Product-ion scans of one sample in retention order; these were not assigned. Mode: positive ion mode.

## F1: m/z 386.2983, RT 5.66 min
Mass:
77.060 97.948 136.923 153.111 153.804 159.079 165.123 176.101 191.167 198.873 207.141 211.213 261.983 267.224 277.149 282.254 309.198 311.194 313.121 314.175 318.280 320.877 323.928 326.297 334.184 343.124 345.156 356.161 365.152 367.258 369.275 370.267 370.292 371.244 371.296 384.314
I:
360 522 333 351 378 1000 351 387 351 604 324 478 450 351 342 351 387 487 378 333 414 387 360 522 387 378 469 549 360 324 901 414 469 414 351 504

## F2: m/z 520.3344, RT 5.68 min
Mass:
85.011 102.067 121.061 124.997 139.043 155.147 157.106 191.077 193.118 246.232 248.918 263.167 264.240 273.223 275.121 276.165 297.040 302.172 306.010 306.121 338.278 361.018 393.905 406.978 421.220 427.714 429.164 443.480 447.243 480.474 481.117 487.304 489.283 508.296 517.327 518.309
I:
638 812 609 739 812 739 696 768 652 739 580 898 580 681 623 594 580 609 609 594 652 971 725 739 638 652 768 754 696 783 594 623 638 870 885 1000

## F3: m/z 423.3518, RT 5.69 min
Mass:
105.066 107.084 109.100 119.086 165.164 177.069 186.114 201.136 219.100 231.241 233.033 240.980 245.224 248.131 267.139 279.220 309.141 319.200 320.295 321.296 321.362 322.302 324.290 337.232 343.149 351.262 366.202 368.658 392.674 392.902 403.721 419.270 421.188 421.220 421.314 423.357
I:
52 58 62 60 63 51 52 48 50 73 68 50 58 67 62 63 50 60 1000 352 58 107 51 67 66 63 63 58 89 48 59 51 60 58 50 375

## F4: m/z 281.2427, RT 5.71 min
Mass:
111.115 113.064 118.847 125.128 161.808 167.144 174.794 193.984 205.001 222.014 223.119 224.199 245.190 245.230 249.160 253.200 258.721 259.291 263.197 263.241 265.192 277.208 278.801 279.193 279.236
I:
199 224 153 219 194 214 153 46 173 184 230 102 143 199 286 168 117 31 224 260 189 173 87 1000 158

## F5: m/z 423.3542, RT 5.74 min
Mass:
93.072 112.086 120.017 230.938 237.134 243.175 267.205 277.901 281.192 291.197 308.186 309.176 309.200 312.808 320.292 321.294 321.330 332.375 338.112 343.141 344.222 360.984 376.738 379.675 383.216 384.192 389.258 400.696 405.290 413.743 420.220 420.281 420.318 421.252 421.329 423.360
I:
305 263 395 299 329 263 305 305 281 251 251 240 234 234 1000 287 258 287 270 353 335 240 240 258 228 395 323 245 222 287 222 245 251 413 335 665

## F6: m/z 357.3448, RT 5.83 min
Mass:
100.912 113.021 114.078 120.089 141.047 149.097 151.150 185.032 191.085 197.157 201.105 225.763 231.029 245.037 245.075 251.118 255.233 266.252 282.283 283.161 285.708 295.232 296.282 297.197 313.181 314.190 323.187 323.248 326.059 339.252 340.209 341.245 355.151 355.198 357.348
I:
348 333 319 398 290 290 355 239 333 275 290 304 297 268 268 246 1000 319 290 311 341 261 268 261 246 304 246 275 427 290 268 210 297 304 833

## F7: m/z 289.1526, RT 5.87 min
Mass:
98.095 130.069 132.081 133.073 133.089 138.136 160.928 163.073 177.027 178.032 191.115 191.208 194.125 204.170 217.192 233.088 263.182 273.223 287.166 287.193 289.157
I:
232 133 236 207 192 172 202 99 148 163 236 49 212 187 187 428 172 158 49 251 1000

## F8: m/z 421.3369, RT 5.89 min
Mass:
98.058 101.054 106.051 126.056 133.011 140.940 149.092 174.079 187.065 209.168 212.117 212.978 251.935 253.203 283.150 284.156 288.686 293.098 293.217 296.301 297.286 318.278 320.299 341.172 347.709 351.795 361.158 363.324 369.132 373.196 402.266 410.256 419.208 419.257 419.290 421.338
I:
92 72 60 102 72 62 66 64 84 112 78 90 78 64 78 78 56 78 62 76 92 92 96 68 108 74 60 94 76 72 106 94 76 122 125 1000

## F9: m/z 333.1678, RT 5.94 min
Mass:
81.020 129.072 182.107 200.995 208.144 213.019 213.039 231.141 251.900 253.215 254.214 255.212 264.142 277.838 285.113 289.156 293.136 296.169 302.182 313.184 314.178 314.316 315.200 331.184 331.229 331.341
I:
230 317 209 216 295 295 230 245 137 828 417 122 295 137 43 353 353 230 446 403 237 94 245 1000 360 281

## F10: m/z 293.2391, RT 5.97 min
Mass:
77.930 79.000 81.001 110.102 121.101 133.116 135.080 142.117 149.114 158.118 160.061 160.131 161.132 219.209 220.759 237.097 255.221 273.215 274.211 275.207 275.237 277.271 277.692 291.190
I:
128 186 48 121 179 203 131 117 203 172 124 1000 186 183 86 162 138 179 155 145 169 48 52 162

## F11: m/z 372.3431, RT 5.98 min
Mass:
121.105 132.039 139.010 149.134 153.128 171.101 176.889 201.777 209.174 236.175 239.102 240.276 253.215 254.214 255.231 268.256 275.184 281.245 282.272 284.288 295.047 306.111 306.309 312.220 321.276 333.161 336.328 337.330 338.120 353.144 353.185 355.140 355.263 370.227 370.332 372.348
I:
235 191 196 225 167 157 255 309 260 167 181 221 167 172 177 343 221 402 319 221 186 284 162 206 186 225 701 206 162 196 162 211 216 201 1000 314

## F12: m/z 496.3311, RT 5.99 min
Mass:
93.070 125.006 133.085 134.092 141.165 145.124 176.080 184.016 184.075 199.119 219.127 229.215 233.182 240.973 259.188 265.143 273.046 288.987 294.242 295.307 299.218 333.220 363.161 367.227 399.227 412.133 433.297 434.088 434.325 454.167 468.356 487.818 493.261 493.743 494.354 494.792
I:
292 310 339 281 316 374 246 322 1000 292 374 275 240 240 292 333 240 333 269 234 263 246 304 322 281 263 310 257 292 251 427 257 257 292 263 234

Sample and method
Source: Homo sapiens
MS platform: maXis
Method: electrospray ionization (positive), C18 reverse phase, maXis Impact
Extract: ethanol-water (1:1)
Clinical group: healthy
Material: skin swab
Data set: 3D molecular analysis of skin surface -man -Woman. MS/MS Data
